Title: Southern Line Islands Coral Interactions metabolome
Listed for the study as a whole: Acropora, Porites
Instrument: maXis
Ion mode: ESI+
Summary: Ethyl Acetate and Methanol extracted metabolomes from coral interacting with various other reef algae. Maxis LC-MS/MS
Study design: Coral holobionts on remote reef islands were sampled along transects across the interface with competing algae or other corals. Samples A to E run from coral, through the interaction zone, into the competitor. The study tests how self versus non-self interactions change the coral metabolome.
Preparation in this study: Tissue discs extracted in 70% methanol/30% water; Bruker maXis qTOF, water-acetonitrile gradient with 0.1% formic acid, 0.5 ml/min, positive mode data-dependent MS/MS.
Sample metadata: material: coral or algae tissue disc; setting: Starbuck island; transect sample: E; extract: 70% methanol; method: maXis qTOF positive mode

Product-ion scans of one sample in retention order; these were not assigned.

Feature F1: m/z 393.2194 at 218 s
m/z       Abundance
120.082   23
121.032   22
135.116   22
149.022   100
150.027   28
175.088   25
189.097   23
194.136   23
213.172   22
215.913   23
288.870   21
315.875   24
352.922   23
362.381   22

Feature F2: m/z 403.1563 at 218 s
m/z       Abundance
155.040   40
187.031   43
238.094   37
239.070   38
252.097   100
262.099   44
289.868   44
296.044   49
296.863   45
312.931   35
327.335   35
336.144   38
344.855   35
363.853   37

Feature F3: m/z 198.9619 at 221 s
m/z       Abundance
91.072    27
110.010   26
122.949   26
126.089   26
134.944   60
138.952   53
140.959   31
152.933   50
156.970   47
158.962   74
168.975   35
174.974   100
175.966   27
176.981   42

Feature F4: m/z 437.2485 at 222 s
m/z       Abundance
133.094   87
199.095   69
205.102   98
276.906   91
277.091   76
291.111   82
321.820   69
346.936   93
351.040   73
374.256   69
396.161   69
435.066   100
435.203   87
435.253   76

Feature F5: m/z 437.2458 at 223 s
m/z       Abundance
164.100   79
191.114   77
230.136   95
232.892   68
243.141   73
266.740   80
275.143   77
314.878   71
325.383   100
332.164   70
343.836   96
345.858   73
359.843   70
392.804   70

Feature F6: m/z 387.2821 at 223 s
m/z       Abundance
127.012   22
177.011   31
205.129   100
212.096   24
224.886   26
245.076   25
257.145   26
282.879   24
286.921   44
295.165   27
300.126   22
302.849   24
329.832   23
348.870   24

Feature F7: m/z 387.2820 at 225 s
m/z       Abundance
137.080   13
149.025   14
161.136   13
205.133   100
206.128   18
224.928   14
229.102   19
266.942   23
293.908   18
310.879   22
311.845   20
332.854   15
362.851   14
367.869   15

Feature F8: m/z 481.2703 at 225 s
m/z       Abundance
99.052    21
153.110   24
269.913   18
288.869   19
300.944   27
310.048   28
381.682   23
386.910   21
409.829   20
410.228   29
424.233   22
427.334   22
447.660   29
481.264   100

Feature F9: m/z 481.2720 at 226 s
m/z       Abundance
143.113   98
146.929   82
164.097   81
204.029   100
233.072   95
300.065   77
302.209   88
322.382   95
357.936   86
362.946   88
377.842   86
399.953   81
416.224   82
434.357   95

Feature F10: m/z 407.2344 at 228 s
m/z       Abundance
110.104   100
259.070   80
260.938   82
261.143   75
264.124   80
268.877   91
274.846   73
296.853   89
305.169   79
325.197   91
334.854   75
347.262   77
352.676   84
359.247   80

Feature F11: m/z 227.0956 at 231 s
m/z       Abundance
98.975    43
100.956   30
118.963   31
119.087   30
120.953   100
134.028   35
137.054   34
145.955   54
147.008   36
156.975   65
166.957   32
184.964   37
196.099   35
200.947   31

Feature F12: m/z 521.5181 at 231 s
m/z       Abundance
225.041   78
252.098   80
309.732   78
330.975   98
331.381   96
333.398   100
378.972   89
395.487   91
397.997   84
411.147   85
413.278   82
424.470   93
481.960   80
508.278   96

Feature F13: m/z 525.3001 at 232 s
m/z       Abundance
209.057   87
221.061   87
229.120   87
231.122   74
340.097   78
364.802   74
378.856   76
405.705   80
423.302   96
428.894   100
436.815   78
441.863   83
448.452   82
481.737   74

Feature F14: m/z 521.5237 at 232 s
m/z       Abundance
89.068    46
133.086   86
177.116   49
326.177   40
356.239   50
395.483   67
428.729   42
451.489   39
453.999   46
480.485   41
487.178   48
498.490   94
499.499   39
507.491   100

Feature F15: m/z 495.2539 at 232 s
m/z       Abundance
205.136   49
210.883   65
303.140   49
311.251   49
324.923   62
346.850   46
354.832   47
367.106   56
379.872   49
382.793   51
435.203   100
442.859   47
476.823   53
493.292   90

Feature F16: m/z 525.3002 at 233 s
m/z       Abundance
157.136   78
165.062   76
213.044   100
301.127   85
324.902   83
354.329   90
377.462   90
400.797   78
402.971   85
413.293   78
473.304   78
488.264   81
495.897   75
508.197   80

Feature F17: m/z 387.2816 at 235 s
m/z       Abundance
178.124   36
179.127   12
205.130   100
219.148   12
243.896   13
247.052   11
261.871   15
262.957   13
281.218   11
297.899   13
310.877   13
312.879   13
337.159   13
359.058   14

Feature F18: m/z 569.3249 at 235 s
m/z       Abundance
156.901   70
179.042   100
289.160   89
306.204   72
344.113   70
344.153   91
362.877   93
390.901   72
395.919   78
446.368   65
462.777   89
478.845   67
517.060   85
548.107   78

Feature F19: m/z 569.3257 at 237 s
m/z       Abundance
158.093   53
288.934   69
299.083   53
350.880   74
359.979   57
363.917   54
388.701   100
390.878   53
395.690   79
417.366   63
443.731   83
478.680   61
559.771   66
567.744   66

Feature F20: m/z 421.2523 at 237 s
m/z       Abundance
129.012   81
149.020   93
185.110   68
199.863   100
205.134   78
207.102   68
311.880   83
323.100   68
323.902   88
346.869   70
361.276   75
361.866   73
375.328   68
380.982   88

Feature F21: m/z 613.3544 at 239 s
m/z       Abundance
175.096   74
211.143   79
247.096   91
273.117   100
343.010   64
343.132   66
386.010   70
429.323   79
436.163   66
453.914   66
480.385   70
496.785   75
502.270   75
577.058   70

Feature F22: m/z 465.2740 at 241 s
m/z       Abundance
155.050   71
173.043   84
185.892   67
269.972   95
293.870   71
319.853   91
368.897   69
372.872   73
384.826   82
393.203   73
395.931   69
462.259   76
463.270   100
463.428   76

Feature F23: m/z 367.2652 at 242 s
m/z       Abundance
98.101    25
156.138   23
175.131   22
179.122   33
185.113   100
186.120   27
187.020   19
205.131   28
251.079   19
260.909   22
264.878   22
301.843   21
304.171   20
305.860   22

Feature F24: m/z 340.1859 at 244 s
m/z       Abundance
133.099   91
135.116   93
144.079   96
157.089   82
165.946   80
169.019   100
207.059   88
210.199   88
233.896   88
250.940   79
262.961   91
273.031   86
283.905   79
308.127   82

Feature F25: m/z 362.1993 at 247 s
m/z       Abundance
117.089   15
156.139   100
170.962   16
183.149   71
191.067   17
198.030   18
205.130   31
284.136   19
301.092   16
305.143   15
320.875   15
350.724   19
359.251   16
360.195   20

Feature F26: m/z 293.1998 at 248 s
m/z       Abundance
156.136   37
184.121   35
194.085   64
195.091   29
207.071   20
207.129   22
211.136   27
212.097   65
229.033   21
230.107   100
239.107   41
242.081   21
248.113   41
257.118   28

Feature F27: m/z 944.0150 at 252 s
m/z       Abundance
245.075   67
265.114   90
307.145   60
564.404   100
779.677   95
781.813   84
785.523   71
802.657   71
824.183   72
862.617   67
883.943   59
890.257   74
909.625   83
928.924   76

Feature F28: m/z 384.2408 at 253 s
m/z       Abundance
120.086   22
137.136   18
156.135   20
183.149   54
184.146   18
204.083   20
205.133   100
219.097   20
221.935   19
262.106   22
271.038   22
292.943   21
325.121   18
327.879   19

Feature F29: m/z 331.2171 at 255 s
m/z       Abundance
95.009    90
138.098   75
164.039   64
196.886   96
197.101   65
209.170   70
212.920   64
216.911   88
230.928   75
233.865   65
242.905   81
260.115   64
292.902   65
329.186   100

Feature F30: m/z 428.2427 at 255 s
m/z       Abundance
133.086   40
140.143   40
170.027   41
246.108   47
267.202   41
289.106   44
298.233   53
339.869   41
380.217   54
383.156   50
413.904   57
425.715   53
426.178   42
426.218   100

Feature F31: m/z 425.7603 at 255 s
m/z       Abundance
144.081   81
149.105   89
166.093   77
188.105   89
198.086   79
205.123   75
280.144   83
309.158   91
332.853   85
339.902   94
348.160   100
369.202   79
388.854   85
400.757   96

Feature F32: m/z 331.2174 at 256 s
m/z       Abundance
95.050    61
110.075   67
119.089   70
158.960   78
175.914   73
183.075   73
200.113   77
211.140   72
214.045   70
221.088   100
237.750   66
260.896   62
269.145   80
316.257   64

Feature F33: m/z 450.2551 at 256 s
m/z       Abundance
133.085   58
151.093   41
166.090   41
249.162   40
267.095   41
337.419   41
362.855   40
364.871   50
373.856   41
388.858   45
428.733   44
428.832   47
447.237   100
448.286   40

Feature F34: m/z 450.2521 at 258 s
m/z       Abundance
124.081   88
133.088   86
144.074   88
166.089   84
188.108   91
261.156   83
345.905   100
375.003   91
379.910   86
386.862   84
434.904   90
447.300   95
448.248   84
448.316   88

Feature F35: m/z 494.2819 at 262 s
m/z       Abundance
129.097   84
144.077   100
188.105   79
232.130   93
304.212   80
337.174   88
343.069   93
404.355   89
405.140   82
457.751   80
458.236   82
476.166   86
484.428   79
485.725   80

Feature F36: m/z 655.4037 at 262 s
m/z       Abundance
201.035   54
201.072   89
237.103   100
303.137   54
331.236   77
424.245   67
430.082   79
440.362   68
444.713   63
489.065   74
510.780   54
530.910   58
574.249   63
638.182   56

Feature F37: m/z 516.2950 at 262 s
m/z       Abundance
107.970   100
166.087   79
210.118   73
232.127   100
344.807   75
360.878   89
379.302   91
380.100   95
436.208   75
441.788   80
479.242   77
502.256   89
513.266   77
513.789   82

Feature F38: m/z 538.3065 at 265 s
m/z       Abundance
166.089   49
385.001   60
416.081   43
421.870   44
432.479   52
437.884   60
442.504   49
451.491   59
498.495   100
499.004   44
502.416   59
507.493   49
527.304   46
538.301   79

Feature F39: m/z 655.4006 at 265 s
m/z       Abundance
153.068   33
197.123   35
198.986   44
282.096   45
326.122   40
326.176   37
346.857   36
450.227   34
452.922   35
481.728   38
486.791   34
538.277   34
615.114   42
655.396   100

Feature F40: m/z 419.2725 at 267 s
m/z       Abundance
169.135   66
176.971   100
220.020   71
234.904   64
273.034   71
273.857   87
283.036   80
286.843   73
319.984   89
362.900   73
377.122   73
382.203   75
417.215   100
417.743   73

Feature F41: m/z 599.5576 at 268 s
m/z       Abundance
99.042    66
164.922   65
272.118   65
339.180   65
413.269   60
427.827   63
431.487   94
464.787   83
487.306   62
487.411   100
488.414   63
543.778   65
558.806   77
585.233   63

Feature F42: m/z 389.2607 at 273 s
m/z       Abundance
121.037   35
149.025   100
151.119   35
195.072   35
204.891   42
205.134   57
224.143   49
238.050   35
296.846   40
301.313   40
314.867   48
346.854   42
354.914   37
360.368   39

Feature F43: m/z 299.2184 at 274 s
m/z       Abundance
91.057    46
139.014   45
162.916   52
184.111   100
185.117   97
191.951   51
199.140   51
203.892   44
214.153   43
244.951   56
249.863   45
254.192   63
255.192   43
260.919   52

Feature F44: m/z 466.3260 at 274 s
m/z       Abundance
117.068   45
157.103   39
197.134   40
201.159   42
227.139   45
262.112   45
266.168   46
283.204   39
283.851   41
319.241   100
337.247   65
345.192   45
412.277   39
463.676   47

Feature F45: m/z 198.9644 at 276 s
m/z       Abundance
67.977    27
91.059    29
120.955   100
122.958   35
125.019   30
138.952   32
140.958   54
156.969   48
158.970   26
166.945   28
174.971   26
174.977   62
176.987   33
181.072   34

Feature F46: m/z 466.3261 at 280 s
m/z       Abundance
133.090   38
159.118   32
198.083   32
209.139   30
227.141   67
237.170   33
279.146   38
332.853   30
333.933   32
337.249   100
339.880   37
360.172   31
370.251   40
412.287   48

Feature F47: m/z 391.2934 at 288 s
m/z       Abundance
149.026   74
177.021   43
177.087   100
185.068   42
207.076   36
232.109   43
270.125   46
270.865   42
279.162   45
331.142   44
338.916   39
348.067   39
349.193   43
360.863   48

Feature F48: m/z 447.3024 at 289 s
m/z       Abundance
123.079   78
138.058   76
188.039   72
203.146   86
241.202   98
309.147   100
333.187   84
335.261   72
337.141   91
337.256   79
341.964   90
364.848   76
385.857   74
391.035   83

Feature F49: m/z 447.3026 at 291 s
m/z       Abundance
180.106   73
181.117   78
187.115   77
193.081   75
241.165   82
241.187   73
251.123   68
297.937   70
320.250   100
326.961   82
391.200   73
412.294   78
416.950   87
435.232   70

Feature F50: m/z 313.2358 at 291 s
m/z       Abundance
121.039   49
156.971   56
190.130   56
197.137   53
224.895   57
236.101   55
237.108   51
240.174   87
241.134   56
256.210   56
268.199   100
269.213   66
276.909   55
294.922   63

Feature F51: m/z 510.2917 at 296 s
m/z       Abundance
171.113   87
247.086   73
257.164   77
259.134   75
305.696   100
376.921   78
387.893   83
403.487   72
411.833   88
417.296   78
418.692   73
457.389   75
504.283   87
507.259   73

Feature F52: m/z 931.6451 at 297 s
m/z       Abundance
337.249   14
412.284   47
413.288   26
430.293   33
431.297   24
432.300   32
448.300   37
449.312   24
450.303   26
466.315   100
467.322   35
468.352   14
815.128   15
840.161   15

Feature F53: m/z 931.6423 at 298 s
m/z       Abundance
290.791   18
412.285   49
412.336   17
414.293   16
430.296   68
431.298   32
448.308   33
449.318   62
451.310   16
466.314   100
467.321   44
467.370   15
788.132   15
856.241   19

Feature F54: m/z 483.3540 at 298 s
m/z       Abundance
105.069   16
143.094   16
159.116   17
173.137   16
209.131   20
211.146   30
212.122   16
295.249   22
319.246   17
337.250   69
338.256   45
412.286   100
413.287   51
441.349   18

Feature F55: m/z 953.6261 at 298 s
m/z       Abundance
306.815   8
412.278   8
466.343   10
482.166   10
488.296   100
489.301   63
490.292   13
491.295   7
506.314   12
737.754   9
759.322   7
889.338   8
898.054   8
950.560   9

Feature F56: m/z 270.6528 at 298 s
m/z       Abundance
93.072    56
105.070   96
132.001   52
135.086   59
160.124   50
163.082   52
170.084   55
176.096   54
199.098   53
203.112   54
222.181   58
231.143   59
244.132   100
253.141   50

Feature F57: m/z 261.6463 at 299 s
m/z       Abundance
141.021   85
154.983   87
170.970   82
171.901   89
190.087   90
194.106   90
212.154   80
217.067   85
218.162   77
220.115   93
221.114   93
226.117   82
231.135   100
249.945   85

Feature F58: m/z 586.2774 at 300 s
m/z       Abundance
104.119   31
315.150   32
373.137   31
436.196   32
450.211   50
451.199   53
464.222   100
465.220   89
466.227   33
472.564   34
479.417   39
488.302   36
533.235   41
550.254   39

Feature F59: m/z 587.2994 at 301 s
m/z       Abundance
142.124   20
182.102   17
347.151   20
404.295   18
450.196   39
451.263   22
464.217   100
465.221   28
473.278   18
488.291   23
504.761   19
523.753   21
550.295   24
551.245   29

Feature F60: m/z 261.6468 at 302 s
m/z       Abundance
123.006   75
123.117   75
124.961   90
127.996   75
133.108   70
150.084   77
159.053   77
164.973   82
190.111   80
200.925   73
205.139   89
235.131   75
244.129   86
254.198   100

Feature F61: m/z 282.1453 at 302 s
m/z       Abundance
95.093    64
149.969   60
161.130   61
164.960   100
184.119   56
209.132   57
209.970   70
212.156   56
238.023   58
244.123   61
246.905   60
260.915   61
264.127   57
280.261   81

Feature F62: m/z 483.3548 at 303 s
m/z       Abundance
133.087   35
185.133   34
186.101   35
213.173   39
250.177   48
275.857   37
297.841   40
319.241   43
320.251   52
337.251   41
371.243   33
377.080   34
412.286   100
430.295   41

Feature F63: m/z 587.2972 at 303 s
m/z       Abundance
350.872   27
380.403   26
421.237   43
421.269   24
458.735   29
464.213   76
464.278   32
465.229   100
466.219   24
488.295   41
492.733   29
503.805   26
514.218   31
532.235   46

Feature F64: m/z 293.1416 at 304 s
m/z       Abundance
160.133   84
170.094   51
204.117   50
219.121   50
223.153   51
235.123   60
244.133   60
249.960   56
253.050   52
253.134   100
255.131   51
262.140   58
270.924   54
271.963   54

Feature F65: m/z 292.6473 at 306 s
m/z       Abundance
95.089    54
121.102   43
162.137   51
195.125   46
195.920   44
222.133   43
225.101   56
231.924   48
235.002   44
235.130   45
236.025   48
244.133   64
253.133   100
255.135   50

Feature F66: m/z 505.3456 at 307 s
m/z       Abundance
165.137   63
183.035   55
233.071   58
237.170   65
238.911   52
261.117   54
266.179   100
336.827   55
370.216   65
410.800   53
486.263   87
502.447   55
502.475   65
503.318   52

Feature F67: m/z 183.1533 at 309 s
m/z       Abundance
96.938    35
100.953   35
101.948   42
104.967   46
126.967   42
131.047   36
133.982   100
134.940   31
134.979   40
137.029   37
141.960   39
156.979   34
173.035   34
174.982   43

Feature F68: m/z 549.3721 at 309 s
m/z       Abundance
53.081    97
151.090   87
252.089   75
254.122   69
289.174   72
305.178   89
403.051   79
439.023   70
442.537   98
442.977   82
451.039   80
463.265   100
488.291   87
529.279   87

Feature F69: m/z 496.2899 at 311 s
m/z       Abundance
267.178   15
337.253   41
338.258   24
354.870   14
412.285   100
413.285   56
414.292   25
430.293   68
431.312   20
433.266   14
449.306   18
488.299   73
489.301   16
489.310   18

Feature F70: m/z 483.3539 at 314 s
m/z       Abundance
105.075   31
209.134   38
213.157   34
225.163   28
227.144   30
250.175   25
278.172   34
287.207   25
319.234   51
337.250   100
338.255   28
412.285   76
430.287   32
431.298   26

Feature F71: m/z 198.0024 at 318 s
m/z       Abundance
116.931   41
116.974   34
120.953   87
121.096   38
122.955   54
130.076   44
138.962   100
140.960   36
148.057   44
156.964   66
158.970   37
174.972   45
174.991   59
176.976   100

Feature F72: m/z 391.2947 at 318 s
m/z       Abundance
131.086   38
149.024   100
193.056   36
196.079   43
225.017   38
225.080   35
266.948   36
279.954   41
290.162   37
311.261   37
330.009   42
342.155   37
345.236   33
353.173   36

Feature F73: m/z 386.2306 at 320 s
m/z       Abundance
90.951    26
105.067   25
133.104   23
155.042   28
183.067   45
187.061   24
187.148   24
201.079   68
219.090   100
235.057   24
237.100   73
245.855   24
280.211   25
381.207   27

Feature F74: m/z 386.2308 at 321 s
m/z       Abundance
183.075   88
201.082   71
201.899   39
203.083   38
205.134   38
219.089   100
220.091   39
224.907   39
237.101   97
238.097   41
318.004   39
331.218   39
344.046   46
345.196   39

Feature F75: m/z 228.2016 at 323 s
m/z       Abundance
95.082    28
100.960   26
109.107   28
110.981   33
116.970   37
120.958   30
130.954   26
132.906   29
144.928   29
156.970   48
171.106   100
192.879   28
201.077   54
219.090   31

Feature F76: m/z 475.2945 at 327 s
m/z       Abundance
139.021   27
212.122   30
250.179   67
251.177   34
281.913   25
292.194   21
311.184   21
367.041   21
369.979   28
377.215   21
380.256   31
401.866   27
429.277   29
475.289   100

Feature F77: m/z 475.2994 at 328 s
m/z       Abundance
142.069   21
153.054   16
169.086   18
196.060   19
250.180   100
250.221   21
251.183   31
320.950   19
321.899   19
362.737   18
387.936   25
401.806   17
429.273   35
446.830   18

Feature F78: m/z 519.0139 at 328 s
m/z       Abundance
250.181   100
266.103   38
305.105   40
343.220   35
351.883   41
386.467   46
431.114   38
442.486   43
442.989   40
452.918   36
498.500   45
498.997   54
507.515   44
516.291   61

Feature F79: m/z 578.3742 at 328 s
m/z       Abundance
135.056   100
137.059   66
139.110   60
250.184   78
264.211   80
290.159   74
296.866   66
299.089   62
364.981   75
490.862   66
507.506   72
520.301   85
542.780   72
544.200   62

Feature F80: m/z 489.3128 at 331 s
m/z       Abundance
125.101   90
208.034   83
224.051   88
265.108   100
267.088   76
282.879   72
335.178   81
361.204   79
377.212   83
388.854   93
414.423   76
428.841   74
429.327   93
481.331   79

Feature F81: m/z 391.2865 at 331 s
m/z       Abundance
127.034   46
143.080   42
149.022   100
288.849   46
301.891   45
309.190   50
312.893   47
326.849   48
327.865   45
328.831   45
333.958   50
349.041   43
357.202   43
389.253   80

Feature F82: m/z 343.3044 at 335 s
m/z       Abundance
126.027   17
127.012   21
165.096   20
179.002   20
201.074   19
206.078   24
216.999   18
240.232   100
241.240   76
242.239   30
271.920   25
310.892   19
314.348   17
341.253   19

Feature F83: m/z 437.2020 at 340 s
m/z       Abundance
90.998    63
172.008   74
204.928   60
217.160   66
218.041   57
239.096   61
241.048   63
263.131   64
275.147   56
277.864   83
303.123   100
343.190   57
394.238   59
417.256   57

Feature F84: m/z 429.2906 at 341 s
m/z       Abundance
113.062   93
189.100   74
198.049   74
237.107   88
286.227   72
291.161   79
303.134   72
308.891   100
309.127   72
315.861   91
321.888   95
345.229   88
391.855   75
427.247   74

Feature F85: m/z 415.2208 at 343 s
m/z       Abundance
75.873    27
76.908    40
84.905    29
103.051   27
119.086   100
140.067   29
255.879   34
284.878   36
284.932   26
291.154   36
316.197   27
338.370   34
350.034   27
373.252   29

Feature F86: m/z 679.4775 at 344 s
m/z       Abundance
157.104   92
227.148   96
263.122   71
263.235   69
312.115   92
355.301   83
359.221   92
405.248   65
431.404   79
453.524   100
515.957   87
516.834   67
601.025   85
659.357   79

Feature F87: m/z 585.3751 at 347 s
m/z       Abundance
107.972   16
135.056   20
149.960   20
167.053   17
171.103   17
179.143   19
268.303   19
273.199   17
331.263   34
333.271   19
349.273   36
423.310   100
424.308   33
446.851   17

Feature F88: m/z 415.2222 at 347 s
m/z       Abundance
105.067   19
107.965   20
119.087   100
135.080   22
186.998   20
187.159   19
199.022   19
211.893   19
284.931   20
311.974   20
313.713   23
343.198   22
353.132   21
413.260   21

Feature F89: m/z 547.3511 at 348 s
m/z       Abundance
125.097   26
172.951   30
223.149   28
223.209   33
282.970   30
287.163   27
298.243   36
396.918   31
399.937   37
421.376   36
433.042   33
438.193   30
527.266   32
547.345   100

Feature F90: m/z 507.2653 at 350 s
m/z       Abundance
181.083   30
206.066   27
218.070   26
260.176   28
275.093   29
296.126   29
308.920   24
314.899   25
356.363   25
368.373   26
375.184   24
450.198   24
505.335   33
507.260   100

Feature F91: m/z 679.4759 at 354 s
m/z       Abundance
107.972   100
175.136   69
293.133   75
345.162   82
354.135   69
371.240   65
420.845   65
439.195   84
508.259   75
522.765   96
557.076   84
634.933   69
649.636   73
655.244   78
